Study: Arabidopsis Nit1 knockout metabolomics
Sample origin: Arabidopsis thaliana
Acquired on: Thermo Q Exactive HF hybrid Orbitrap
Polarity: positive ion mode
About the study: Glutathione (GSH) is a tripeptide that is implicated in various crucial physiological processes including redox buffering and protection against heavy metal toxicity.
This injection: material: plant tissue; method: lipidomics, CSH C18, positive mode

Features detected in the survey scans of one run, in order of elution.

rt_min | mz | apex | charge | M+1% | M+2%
7.21 | 448.8412 | 8.3e5 | 2 | 57 | -
7.22 | 787.6009 | 3.6e6 | 1 | 63 | -
7.22 | 666.6401 | 2.1e6 | 1 | 38 | -
7.22 | 425.8018 | 1.5e6 | 2 | 48 | -
7.22 | 640.6244 | 1.5e6 | 1 | 51 | -
7.22 | 704.6169 | 5.4e5 | - | - | -
7.22 | 810.6757 | 4.6e5 | - | - | -
7.22 | 652.6254 | 4.6e5 | - | - | -
7.22 | 765.6172 | 1.8e6 | 1 | 58 | -
7.22 | 214.1021 | 1.2e6 | - | - | -
7.22 | 708.6514 | 1.1e6 | - | - | -
7.22 | 886.6542 | 9.9e5 | 1 | 51 | -
7.22 | 1044.7712 | 8.1e5 | 1 | 54 | -
7.22 | 852.6474 | 6.7e5 | 1 | 73 | -
7.22 | 896.6738 | 6.2e5 | 1 | 76 | -
7.22 | 678.6406 | 5.7e5 | - | - | -
7.23 | 895.5617 | 2.3e6 | - | - | -
7.23 | 808.5485 | 8.7e5 | - | - | -
7.23 | 909.5283 | 6.2e5 | - | - | -
7.23 | 146.0636 | 4.6e5 | - | - | -
7.24 | 840.9737 | 1.3e6 | - | - | -
7.24 | 848.6130 | 4.4e5 | - | - | -
7.25 | 218.1470 | 4.8e6 | - | - | -
7.25 | 872.4763 | 3.8e6 | 1 | 29 | -
7.25 | 903.8749 | 1.4e6 | - | - | -
7.25 | 812.5581 | 1.2e6 | 1 | 60 | -
7.25 | 870.5650 | 1.1e6 | - | - | -
7.25 | 872.0392 | 1.1e6 | 1 | 56 | -
7.25 | 856.5504 | 1.0e6 | 1 | 73 | -
7.25 | 841.9260 | 9.1e5 | - | - | -
7.25 | 910.5308 | 6.8e5 | - | - | -
7.25 | 709.6553 | 6.4e5 | - | - | -
7.25 | 132.1385 | 7.2e5 | - | - | -
7.27 | 219.0478 | 7.6e5 | - | - | -
7.27 | 903.8960 | 1.0e6 | - | - | -
7.27 | 871.1142 | 6.0e5 | - | - | -
7.29 | 909.5286 | 6.7e5 | - | - | -
7.29 | 998.7455 | 4.5e5 | - | - | -
7.30 | 828.6918 | 1.9e6 | 1 | 43 | -
7.30 | 850.5978 | 1.5e6 | 1 | 42 | -
7.30 | 978.7530 | 1.4e6 | 1 | 48 | -
7.30 | 593.2760 | 1.1e6 | - | - | -
7.30 | 869.6479 | 1.0e6 | - | - | -
7.30 | 864.5533 | 1.0e6 | - | - | -
7.30 | 873.0644 | 7.3e5 | - | - | -
7.30 | 575.5041 | 5.7e5 | - | - | -
7.30 | 192.1385 | 4.6e5 | - | - | -
7.31 | 141.0006 | 4.5e6 | - | - | -
7.31 | 896.5633 | 5.6e5 | - | - | -
7.32 | 882.6438 | 4.8e6 | 1 | 54 | 22
7.32 | 747.6814 | 3.1e6 | - | - | -
7.32 | 748.6841 | 2.4e6 | 1 | 21 | -
7.32 | 840.6468 | 1.7e6 | 1 | 56 | -
7.32 | 868.6453 | 1.6e6 | - | - | -
7.32 | 620.5770 | 1.5e6 | 1 | 44 | -
7.32 | 805.6843 | 1.2e6 | 1 | 67 | -
7.32 | 704.6171 | 1.1e6 | 1 | 63 | -
7.32 | 800.7281 | 8.5e5 | 1 | 47 | -
7.32 | 784.5484 | 7.4e5 | 1 | 49 | -
7.32 | 279.1526 | 6.3e5 | - | - | -
7.32 | 905.6280 | 6.2e5 | - | - | -
7.32 | 816.7234 | 6.2e5 | - | - | -
7.32 | 765.6903 | 6.1e5 | - | - | -
7.32 | 904.6253 | 6.0e5 | - | - | -
7.32 | 411.7860 | 5.2e5 | - | - | -
7.35 | 787.6012 | 3.7e6 | 1 | 58 | 18
7.35 | 749.6161 | 1.3e6 | - | - | -
7.35 | 413.2667 | 1.3e6 | - | - | -
7.35 | 898.7357 | 9.7e5 | 1 | 66 | -
7.35 | 920.7172 | 7.9e5 | 1 | 68 | -
7.35 | 229.1225 | 4.5e5 | - | - | -
7.36 | 721.5972 | 5.4e5 | 1 | 50 | -
7.38 | 814.6329 | 2.3e6 | 1 | 50 | 14
7.38 | 608.5413 | 1.0e6 | 1 | 49 | 20
7.38 | 595.6508 | 9.7e5 | 1 | 36 | -
7.38 | 901.5484 | 7.8e5 | 1 | 66 | 27
7.38 | 810.6772 | 5.3e5 | 1 | 41 | -
7.38 | 798.6416 | 4.6e5 | - | - | -
7.40 | 859.6436 | 3.8e6 | 1 | 62 | 22
7.40 | 710.6668 | 3.5e6 | 1 | 43 | 11
7.40 | 765.6178 | 9.4e5 | 1 | 68 | 25
7.40 | 895.0319 | 6.2e5 | - | - | -
7.41 | 214.1021 | 1.3e6 | - | - | -
7.41 | 819.6274 | 9.5e5 | 1 | 48 | -
7.42 | 397.3834 | 3.1e6 | 1 | 31 | -
7.42 | 1072.7713 | 5.1e5 | 1 | 83 | -
7.42 | 208.0629 | 4.4e5 | - | - | -
7.42 | 208.0567 | 7.7e5 | - | - | -
7.42 | 208.3068 | 6.1e5 | - | - | -
7.42 | 208.5564 | 5.2e5 | - | - | -
7.43 | 597.5457 | 1.1e6 | - | - | -
7.43 | 859.2529 | 1.1e6 | 1 | 56 | 70
7.43 | 883.2516 | 8.6e5 | 1 | 87 | 69
7.44 | 593.2765 | 7.9e5 | - | - | -
7.44 | 218.3912 | 6.0e5 | - | - | -
7.44 | 304.2071 | 6.0e5 | - | - | -
7.44 | 189.1640 | 5.3e5 | - | - | -
7.44 | 424.7941 | 4.9e5 | - | - | -
7.44 | 313.2742 | 8.7e5 | - | - | -
7.44 | 304.2110 | 6.5e5 | - | - | -
7.44 | 327.3049 | 4.5e5 | - | - | -
7.45 | 531.4930 | 4.9e5 | - | - | -
7.46 | 217.8896 | 3.4e6 | - | - | -
7.46 | 808.5496 | 2.4e6 | 1 | 45 | -
7.46 | 747.6813 | 2.2e6 | 1 | 63 | 14
7.46 | 217.8964 | 2.1e6 | 2 | 17 | -
7.46 | 218.1403 | 2.0e6 | - | - | -
7.46 | 409.3833 | 1.8e6 | 1 | 32 | -
7.46 | 162.1490 | 1.8e6 | 2 | 10 | -
7.46 | 218.1471 | 1.2e6 | - | - | -
7.46 | 162.1534 | 1.1e6 | - | - | -
7.46 | 674.6092 | 1.1e6 | 1 | 54 | -
7.46 | 341.3056 | 1.1e6 | - | - | -
7.46 | 657.5819 | 1.0e6 | 1 | 41 | -
7.46 | 341.3208 | 8.8e5 | - | - | -
7.46 | 149.1326 | 8.6e5 | - | - | -
7.46 | 162.3999 | 8.2e5 | - | - | -
7.46 | 653.5635 | 8.0e5 | 1 | 49 | -
7.46 | 477.4462 | 8.0e5 | - | - | -
7.46 | 217.1952 | 7.6e5 | - | - | -
7.46 | 1000.7581 | 7.2e5 | 1 | 81 | -
7.46 | 205.1954 | 7.0e5 | - | - | -
7.46 | 259.2423 | 6.9e5 | - | - | -
7.46 | 573.4884 | 6.9e5 | - | - | -
7.46 | 543.4930 | 6.0e5 | - | - | -
7.46 | 870.5690 | 6.0e5 | - | - | -
7.46 | 162.4041 | 5.8e5 | - | - | -
7.46 | 273.2580 | 5.7e5 | - | - | -
7.46 | 598.5486 | 5.7e5 | - | - | -
7.46 | 395.3678 | 5.5e5 | - | - | -
7.46 | 909.5290 | 5.3e5 | - | - | -
7.46 | 313.2894 | 4.7e5 | - | - | -
7.46 | 635.5017 | 4.6e5 | - | - | -
7.46 | 245.2267 | 4.3e5 | - | - | -
7.47 | 463.4303 | 6.0e5 | - | - | -
7.47 | 800.7276 | 5.9e5 | 1 | 67 | -
7.47 | 191.1796 | 5.5e5 | - | - | -
7.47 | 681.6039 | 5.0e5 | - | - | -
7.47 | 716.6408 | 1.4e6 | 1 | 46 | -
7.47 | 209.0810 | 7.6e5 | - | - | -
7.47 | 167.0341 | 4.4e5 | - | - | -
7.48 | 1046.7725 | 8.2e5 | 1 | 77 | -
7.48 | 805.6842 | 7.5e5 | 1 | 60 | -
7.48 | 575.5042 | 7.5e5 | 1 | 53 | -
7.48 | 816.7234 | 5.5e5 | 1 | 61 | -
7.48 | 721.5964 | 2.3e6 | 1 | 39 | 12
7.48 | 870.6960 | 1.9e6 | 1 | 56 | -
7.48 | 1026.7751 | 1.2e6 | 1 | 58 | 22
7.48 | 789.6152 | 1.2e6 | 1 | 37 | -
7.48 | 900.6694 | 5.2e5 | 1 | 67 | -
7.49 | 214.1018 | 1.1e6 | - | - | -
7.49 | 763.6770 | 5.1e5 | 1 | 52 | -
7.50 | 1051.7281 | 1.1e6 | 1 | 55 | 22
7.51 | 519.4780 | 5.5e5 | 1 | 40 | -
7.51 | 131.1625 | 1.9e6 | - | - | -
7.52 | 214.1091 | 4.6e5 | - | - | -
7.53 | 214.0803 | 1.5e6 | - | - | -
7.53 | 216.0949 | 1.0e6 | - | - | -
7.53 | 160.0230 | 6.5e5 | - | - | -
7.54 | 620.5773 | 3.3e6 | 1 | 46 | 12
7.54 | 692.6568 | 1.4e6 | 1 | 44 | -
7.54 | 647.4599 | 1.3e6 | 1 | 45 | 13
7.54 | 714.6385 | 7.5e5 | 1 | 70 | -
7.54 | 646.5933 | 1.2e6 | 1 | 53 | -
7.56 | 680.5989 | 1.8e6 | 1 | 57 | -
7.56 | 685.5541 | 4.4e5 | 1 | 40 | -
7.57 | 688.6227 | 3.6e6 | 1 | 47 | 12
7.57 | 744.5941 | 5.7e5 | 1 | 59 | -
7.58 | 856.7253 | 5.9e5 | 1 | 57 | -
7.59 | 747.6818 | 1.4e6 | 1 | 54 | 18
7.59 | 805.6844 | 1.1e6 | 1 | 65 | 22
7.59 | 878.7072 | 8.4e5 | 1 | 57 | 19
7.59 | 684.6514 | 1.1e6 | - | - | -
7.59 | 780.6306 | 7.4e5 | 1 | 59 | -
7.59 | 706.6340 | 7.4e5 | 1 | 59 | -
7.59 | 226.9515 | 4.5e5 | - | - | -
7.59 | 765.6913 | 4.4e5 | 1 | 73 | -
7.60 | 214.1056 | 5.3e5 | - | - | -
7.62 | 413.2667 | 1.6e6 | 1 | 25 | 3
7.62 | 682.6139 | 6.1e5 | 1 | 46 | 12
7.64 | 847.6437 | 2.4e6 | 1 | 57 | 18
7.66 | 842.6882 | 4.9e6 | 1 | 58 | 17
7.66 | 822.6228 | 3.1e6 | 1 | 74 | 24
7.66 | 854.6617 | 2.6e6 | 1 | 53 | 12
7.66 | 1046.7872 | 9.4e5 | 1 | 70 | -
7.66 | 209.0810 | 9.1e5 | - | - | -
7.66 | 383.3678 | 8.8e5 | 1 | 37 | -
7.66 | 666.6046 | 6.9e5 | 1 | 51 | -
7.66 | 826.5966 | 6.1e5 | 1 | 42 | -
7.66 | 653.5879 | 5.9e5 | - | - | -
7.66 | 670.6149 | 5.6e5 | 1 | 39 | -
7.66 | 1000.7585 | 5.5e5 | 1 | 58 | -
7.66 | 912.7522 | 5.0e5 | 1 | 45 | -
7.66 | 861.0701 | 4.5e5 | 2 | 82 | -
7.66 | 532.4404 | 4.4e5 | - | - | -
7.67 | 236.1679 | 2.5e6 | 1 | 11 | -
7.67 | 425.3785 | 6.0e5 | 1 | 34 | -
7.67 | 716.6404 | 5.9e5 | 1 | 50 | -
7.67 | 425.8019 | 5.7e5 | 2 | 81 | -
7.67 | 899.6062 | 5.6e5 | 1 | 64 | -
7.67 | 414.3037 | 4.4e5 | 2 | 27 | -
7.68 | 795.6761 | 5.2e5 | - | - | -
7.68 | 732.6666 | 4.5e6 | 1 | 55 | 17
7.68 | 151.0756 | 3.6e6 | 1 | 16 | -
7.68 | 789.5944 | 1.6e6 | 1 | 61 | -
7.68 | 859.6438 | 7.3e5 | 1 | 43 | -
7.68 | 191.1069 | 6.2e5 | - | - | -
7.68 | 772.2739 | 5.9e5 | 1 | 67 | 64
7.68 | 685.6649 | 5.9e5 | 1 | 52 | -
7.68 | 934.7351 | 4.6e5 | - | - | -
7.69 | 192.1631 | 1.9e6 | 2 | 18 | -
7.69 | 766.6524 | 1.7e6 | 1 | 65 | -
7.69 | 192.1687 | 1.3e6 | 2 | 17 | -
7.69 | 192.4139 | 1.2e6 | - | - | -
7.69 | 785.5529 | 1.0e6 | 1 | 37 | -
7.69 | 413.8018 | 8.7e5 | 1 | 14 | -
7.69 | 769.4894 | 8.4e5 | - | - | -
7.69 | 854.6881 | 8.3e5 | - | - | -
7.69 | 750.6310 | 7.9e5 | - | - | -
7.69 | 192.4195 | 7.5e5 | - | - | -
7.69 | 392.7784 | 6.4e5 | 2 | 42 | -
7.69 | 407.3679 | 6.2e5 | 1 | 20 | -
7.69 | 550.4180 | 5.7e5 | - | - | -
7.69 | 177.1641 | 5.3e5 | - | - | -
7.69 | 397.3835 | 4.9e5 | 1 | 30 | -
7.69 | 207.1584 | 4.8e5 | - | - | -
7.70 | 599.5555 | 4.6e5 | - | - | -
7.70 | 194.1214 | 4.4e5 | - | - | -
7.71 | 784.5496 | 2.6e6 | - | - | -
7.71 | 908.7175 | 2.6e6 | 1 | 61 | 19
7.71 | 872.6172 | 8.2e5 | 1 | 54 | -
7.71 | 772.6149 | 7.3e5 | - | - | -
7.71 | 546.5262 | 4.6e5 | - | - | -
7.72 | 886.7357 | 2.7e6 | 1 | 61 | 17
7.72 | 522.5616 | 1.5e6 | 1 | 49 | -
7.72 | 892.2443 | 1.0e6 | 1 | 78 | 79
7.72 | 816.7230 | 8.0e5 | 1 | 50 | -
7.72 | 409.3835 | 5.0e5 | 1 | 24 | -
7.72 | 663.6081 | 4.5e5 | - | - | -
7.73 | 653.5642 | 1.7e6 | 1 | 50 | 16
7.73 | 882.0279 | 7.4e5 | 2 | 134 | -
7.73 | 896.6737 | 6.2e5 | 1 | 68 | 35
7.73 | 630.5982 | 3.2e6 | 1 | 54 | 12
7.73 | 162.1491 | 7.8e5 | - | - | -
7.73 | 162.1534 | 5.1e5 | - | - | -
7.74 | 448.8410 | 1.3e6 | 2 | 61 | -
7.75 | 159.0305 | 9.0e5 | - | - | -
7.75 | 214.1020 | 1.6e6 | - | - | -
7.77 | 646.5932 | 1.2e6 | 1 | 47 | -
7.77 | 800.7295 | 1.0e6 | 1 | 56 | 18
7.77 | 633.5442 | 7.7e5 | 1 | 51 | -
7.77 | 700.6082 | 6.2e5 | 1 | 46 | -
7.78 | 163.1330 | 1.7e6 | - | - | -
7.78 | 805.6842 | 7.3e5 | 1 | 63 | 22
7.78 | 705.5651 | 5.6e5 | 1 | 48 | -
7.79 | 214.0743 | 7.3e5 | - | - | -
7.80 | 236.0740 | 1.0e6 | - | - | -
7.81 | 835.6436 | 1.9e6 | 1 | 61 | 22
7.81 | 302.1449 | 1.3e6 | 1 | 12 | -
7.81 | 789.6164 | 5.4e5 | 1 | 52 | -
7.82 | 226.9516 | 4.6e5 | - | - | -
7.83 | 830.6883 | 1.6e6 | 1 | 57 | 19
7.83 | 775.6798 | 1.4e6 | 1 | 49 | 19
7.84 | 770.7246 | 8.4e5 | 1 | 47 | 16
7.84 | 395.3678 | 7.0e5 | 1 | 29 | 24
7.84 | 694.6724 | 5.6e5 | 1 | 46 | -
7.87 | 397.3835 | 4.8e6 | 1 | 34 | 7
7.87 | 690.6387 | 2.0e6 | 1 | 51 | 10
7.87 | 782.6457 | 1.5e6 | 1 | 61 | -
7.87 | 1002.7748 | 8.5e5 | 1 | 66 | 27
7.87 | 632.5986 | 8.5e5 | 1 | 54 | -
7.87 | 575.5046 | 7.8e5 | 1 | 31 | -
7.87 | 425.2901 | 6.0e5 | - | - | -
7.88 | 710.6666 | 1.9e6 | 1 | 51 | 12
7.88 | 680.6566 | 1.6e6 | 1 | 48 | 12
7.88 | 813.6227 | 1.4e6 | 1 | 80 | 25
7.88 | 854.6652 | 1.4e6 | 1 | 48 | -
7.88 | 551.5559 | 8.0e5 | 1 | 42 | -
7.88 | 715.6403 | 6.3e5 | 1 | 64 | -
7.88 | 672.6296 | 4.6e5 | 1 | 50 | -
7.89 | 595.4731 | 1.5e6 | 1 | 42 | -
7.89 | 586.5931 | 1.4e6 | 1 | 41 | -
7.89 | 409.3836 | 8.9e5 | 1 | 26 | -
7.89 | 1032.8416 | 7.2e5 | 1 | 82 | 36
7.89 | 597.4890 | 1.7e6 | 1 | 42 | 11
7.89 | 747.6085 | 1.0e6 | 1 | 62 | -
7.89 | 896.6751 | 9.6e5 | 1 | 61 | -
7.89 | 769.4873 | 8.1e5 | 1 | 37 | 24
7.89 | 808.5500 | 5.5e5 | 1 | 42 | -
7.92 | 958.2712 | 3.1e6 | 1 | 89 | 40
7.92 | 934.2701 | 2.0e6 | 1 | 81 | 37
7.92 | 784.6613 | 1.8e6 | 1 | 63 | 17
7.92 | 749.6236 | 9.9e5 | - | - | -
7.92 | 227.3104 | 9.5e5 | - | - | -
7.92 | 908.1527 | 9.2e5 | 1 | 56 | -
7.92 | 892.2387 | 7.5e5 | 1 | 73 | 42
7.92 | 732.6476 | 6.5e5 | 1 | 64 | -
7.92 | 976.3377 | 4.3e5 | - | - | -
7.93 | 957.2722 | 3.1e6 | - | - | -
7.93 | 226.5610 | 2.0e6 | 1 | 12 | -
7.93 | 933.2725 | 2.0e6 | - | - | -
7.93 | 226.8110 | 1.8e6 | - | - | -
7.93 | 227.0605 | 1.5e6 | 2 | 24 | -
7.93 | 907.3666 | 1.4e6 | 1 | 89 | 50
7.93 | 226.5682 | 1.2e6 | - | - | -
7.93 | 226.8183 | 1.2e6 | 2 | 48 | -
7.93 | 907.1545 | 9.8e5 | - | - | -
7.93 | 227.0678 | 9.7e5 | 2 | 25 | -
7.93 | 789.6175 | 9.6e5 | 1 | 61 | -
7.93 | 891.2386 | 7.2e5 | - | - | -
7.94 | 907.3450 | 1.3e6 | 1 | 85 | -
7.94 | 977.3393 | 5.0e5 | 1 | 95 | 72
7.94 | 132.1384 | 4.8e5 | - | - | -
7.97 | 226.9516 | 5.8e5 | - | - | -
7.97 | 650.6242 | 5.8e5 | 1 | 39 | -
7.97 | 214.1056 | 5.3e5 | - | - | -
7.97 | 1037.7947 | 4.8e5 | 1 | 98 | 27
7.97 | 805.6842 | 4.4e5 | 1 | 64 | -
7.98 | 413.2667 | 2.0e6 | 1 | 27 | -
7.98 | 842.6652 | 1.2e6 | 1 | 55 | -
7.98 | 747.6824 | 4.3e5 | 1 | 58 | -
7.99 | 1035.7479 | 4.3e5 | 1 | 65 | -
7.99 | 636.5723 | 7.5e5 | 1 | 49 | -
8.01 | 626.5520 | 4.4e5 | 1 | 50 | -
8.02 | 922.7332 | 2.0e6 | 1 | 55 | 22
8.02 | 558.5595 | 6.1e5 | 1 | 43 | -
8.03 | 900.7513 | 1.7e6 | 1 | 58 | 23
8.03 | 623.6823 | 1.3e6 | 1 | 41 | 11
8.03 | 867.6488 | 1.1e6 | 1 | 64 | 21
8.03 | 191.0706 | 7.9e5 | - | - | -
8.03 | 878.5206 | 6.0e5 | 2 | 172 | -
8.03 | 789.6167 | 4.4e5 | 1 | 66 | -
8.04 | 862.6934 | 3.8e6 | 1 | 62 | 16
8.04 | 1022.7885 | 1.9e6 | 1 | 65 | 30
8.04 | 784.6615 | 1.5e6 | 1 | 56 | 15
8.04 | 1027.7435 | 8.8e5 | 1 | 75 | 33
8.04 | 1048.8038 | 4.5e5 | 1 | 72 | 33
8.06 | 883.0369 | 8.5e5 | 2 | 110 | -
8.08 | 818.6881 | 3.5e6 | 1 | 58 | 19
8.08 | 625.5777 | 2.8e6 | 1 | 50 | 12
8.08 | 383.3678 | 1.8e6 | 1 | 28 | -
8.08 | 160.6480 | 6.9e5 | - | - | -
8.08 | 884.0394 | 6.7e5 | - | - | -
8.08 | 160.6523 | 5.0e5 | - | - | -
8.09 | 819.6274 | 2.7e6 | 1 | 57 | 19
8.09 | 663.5336 | 1.7e6 | 1 | 41 | 15
8.09 | 830.6898 | 1.2e6 | 1 | 55 | -
8.09 | 670.6373 | 1.2e6 | 1 | 43 | -
8.09 | 715.5470 | 9.5e5 | 1 | 35 | -
8.09 | 669.6157 | 7.5e5 | - | - | -
8.10 | 844.7041 | 7.1e5 | 1 | 51 | -
8.10 | 129.1024 | 5.3e5 | - | - | -
8.11 | 823.6433 | 1.4e6 | 1 | 52 | 22
8.11 | 760.6614 | 1.2e6 | 1 | 54 | 20
8.11 | 209.0811 | 9.3e5 | 1 | 20 | -
8.11 | 765.6173 | 9.2e5 | 1 | 52 | -
8.11 | 191.0706 | 9.1e5 | - | - | -
8.11 | 835.6434 | 8.1e5 | 1 | 60 | -
8.11 | 705.5188 | 6.5e5 | 1 | 49 | 44
8.11 | 730.6503 | 5.6e5 | 1 | 49 | -
8.11 | 849.6591 | 4.6e5 | - | - | -
8.11 | 308.2077 | 4.5e5 | - | - | -
8.12 | 163.1331 | 1.8e6 | - | - | -
8.12 | 749.6244 | 1.5e6 | 1 | 60 | 17
8.15 | 708.6305 | 1.3e6 | 1 | 48 | -
8.16 | 413.2669 | 1.7e6 | 1 | 27 | -
8.17 | 214.0712 | 4.9e5 | - | - | -
8.18 | 951.7280 | 7.2e5 | 1 | 75 | 22
8.19 | 695.6754 | 2.8e6 | - | - | -
8.19 | 721.6268 | 1.1e6 | 1 | 43 | 11
8.19 | 226.9516 | 5.6e5 | - | - | -
8.19 | 129.1024 | 4.8e5 | - | - | -
8.20 | 710.6458 | 7.0e5 | - | - | -
8.22 | 966.2645 | 6.1e5 | - | - | -
8.23 | 784.5498 | 8.7e5 | 1 | 52 | 18
8.23 | 967.2646 | 7.0e5 | 1 | 70 | 59
8.23 | 696.6786 | 6.9e5 | - | - | -
8.23 | 676.6042 | 4.7e5 | - | - | -
8.24 | 688.6405 | 3.6e6 | 1 | 49 | 12
8.24 | 597.4887 | 3.6e6 | 1 | 46 | -
8.24 | 846.2940 | 9.5e5 | - | - | -
8.24 | 599.5034 | 9.0e5 | 1 | 36 | -
8.24 | 847.2948 | 8.3e5 | 1 | 79 | 39
8.24 | 595.4721 | 7.5e5 | - | - | -
8.24 | 233.1125 | 5.8e5 | - | - | -
8.26 | 694.6361 | 8.2e5 | 1 | 24 | -
8.26 | 194.1214 | 5.2e5 | - | - | -
8.26 | 380.2800 | 5.0e5 | - | - | -
8.26 | 646.6143 | 4.9e5 | - | - | -
8.27 | 131.1625 | 2.0e6 | - | - | -
8.27 | 401.2903 | 1.6e6 | 1 | 26 | -
8.29 | 839.6657 | 1.2e6 | 1 | 23 | -
8.29 | 878.6620 | 7.5e5 | 1 | 55 | -
8.29 | 426.3818 | 4.7e5 | - | - | -
8.29 | 768.7237 | 4.7e5 | - | - | -
8.29 | 462.8570 | 4.5e5 | 2 | 63 | -
8.29 | 695.6134 | 2.0e6 | - | - | -
8.29 | 214.1021 | 1.3e6 | - | - | -
8.31 | 268.2188 | 1.5e6 | 2 | 49 | -
8.31 | 553.4412 | 3.3e6 | 1 | 42 | -
